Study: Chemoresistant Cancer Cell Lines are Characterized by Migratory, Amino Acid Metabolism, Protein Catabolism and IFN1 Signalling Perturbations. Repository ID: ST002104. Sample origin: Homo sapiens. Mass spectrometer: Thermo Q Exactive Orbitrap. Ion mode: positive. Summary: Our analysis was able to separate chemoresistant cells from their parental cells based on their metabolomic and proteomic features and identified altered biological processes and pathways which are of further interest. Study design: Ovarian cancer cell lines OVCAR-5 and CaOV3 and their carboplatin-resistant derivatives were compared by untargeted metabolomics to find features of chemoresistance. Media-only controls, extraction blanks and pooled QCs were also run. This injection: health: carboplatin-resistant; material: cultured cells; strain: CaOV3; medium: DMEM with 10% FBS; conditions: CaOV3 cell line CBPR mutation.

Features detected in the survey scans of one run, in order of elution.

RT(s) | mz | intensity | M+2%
215 | 372.751 | 1.2e6 | -
215 | 364.306 | 1.1e6 | -
215 | 729.588 | 1.0e6 | -
216 | 440.373 | 3.2e6 | -
216 | 369.079 | 1.3e6 | -
216 | 209.154 | 1.0e6 | -
217 | 453.377 | 4.0e6 | -
217 | 708.546 | 1.5e6 | -
217 | 285.817 | 1.3e6 | -
218 | 572.470 | 2.7e6 | -
218 | 304.158 | 1.8e6 | -
218 | 682.573 | 1.4e6 | -
218 | 1026.840 | 1.2e6 | -
218 | 305.248 | 1.0e6 | -
219 | 288.254 | 4.5e6 | -
219 | 315.175 | 2.8e6 | -
219 | 158.081 | 2.0e6 | -
219 | 544.340 | 1.9e6 | -
219 | 217.180 | 1.8e6 | -
219 | 209.190 | 1.6e6 | -
219 | 87.511 | 1.4e6 | -
219 | 570.355 | 9.2e5 | -
220 | 331.205 | 4.0e6 | -
220 | 450.357 | 2.3e6 | -
220 | 341.305 | 1.6e6 | -
220 | 517.332 | 1.6e6 | -
220 | 600.501 | 1.4e6 | -
220 | 276.126 | 1.2e6 | -
221 | 255.159 | 1.7e6 | -
221 | 436.354 | 1.7e6 | -
221 | 392.337 | 1.0e6 | -
221 | 282.206 | 9.9e5 | -
222 | 272.186 | 3.7e6 | -
222 | 414.358 | 2.7e6 | -
222 | 225.149 | 1.4e6 | -
222 | 476.375 | 1.0e6 | -
222 | 144.964 | 9.1e5 | -
223 | 523.360 | 2.8e6 | -
223 | 239.128 | 2.5e6 | -
223 | 680.576 | 1.7e6 | -
223 | 403.351 | 9.2e5 | -
223 | 228.196 | 4.8e6 | -
223 | 412.342 | 2.7e6 | -
223 | 480.345 | 2.7e6 | -
223 | 691.533 | 2.3e6 | -
223 | 466.329 | 1.3e6 | -
223 | 481.409 | 1.1e6 | -
223 | 332.203 | 1.1e6 | -
224 | 430.379 | 2.6e6 | -
224 | 272.132 | 1.4e6 | -
224 | 163.075 | 1.4e6 | -
224 | 103.260 | 1.1e6 | -
224 | 525.374 | 1.0e6 | -
224 | 324.826 | 9.7e5 | -
224 | 191.180 | 8.7e5 | -
225 | 506.361 | 1.2e6 | -
225 | 422.323 | 1.1e6 | -
226 | 1053.871 | 3.1e6 | -
226 | 426.298 | 2.0e6 | -
226 | 595.641 | 1.8e6 | -
226 | 106.588 | 1.6e6 | -
226 | 398.354 | 1.3e6 | -
226 | 416.779 | 1.0e6 | -
227 | 524.370 | 3.3e6 | -
227 | 341.263 | 2.6e6 | -
227 | 561.452 | 2.0e6 | -
227 | 551.503 | 1.1e6 | -
227 | 356.372 | 1.1e6 | -
228 | 151.097 | 5.2e6 | -
228 | 815.632 | 1.9e6 | -
228 | 252.217 | 1.6e6 | -
228 | 436.354 | 1.5e6 | -
228 | 441.376 | 1.2e6 | -
228 | 354.270 | 8.8e5 | -
229 | 425.343 | 4.9e6 | -
229 | 186.113 | 4.8e6 | -
229 | 590.481 | 3.7e6 | -
229 | 145.122 | 1.4e6 | -
229 | 420.331 | 1.1e6 | -
229 | 818.602 | 1.1e6 | -
229 | 147.978 | 9.4e5 | -
230 | 434.339 | 3.5e6 | -
230 | 133.086 | 1.9e6 | -
230 | 89.060 | 1.3e6 | -
230 | 793.594 | 1.2e6 | -
230 | 833.588 | 1.1e6 | -
230 | 345.221 | 1.1e6 | -
231 | 380.163 | 3.2e6 | -
231 | 480.310 | 2.4e6 | -
231 | 403.305 | 1.9e6 | -
231 | 91.052 | 1.2e6 | -
231 | 366.373 | 1.2e6 | -
232 | 680.477 | 5.3e6 | -
232 | 114.037 | 3.5e6 | -
232 | 396.311 | 2.5e6 | -
232 | 85.029 | 2.4e6 | -
232 | 520.339 | 1.8e6 | -
232 | 1079.901 | 1.7e6 | -
232 | 189.069 | 1.3e6 | -
232 | 482.360 | 1.1e6 | -
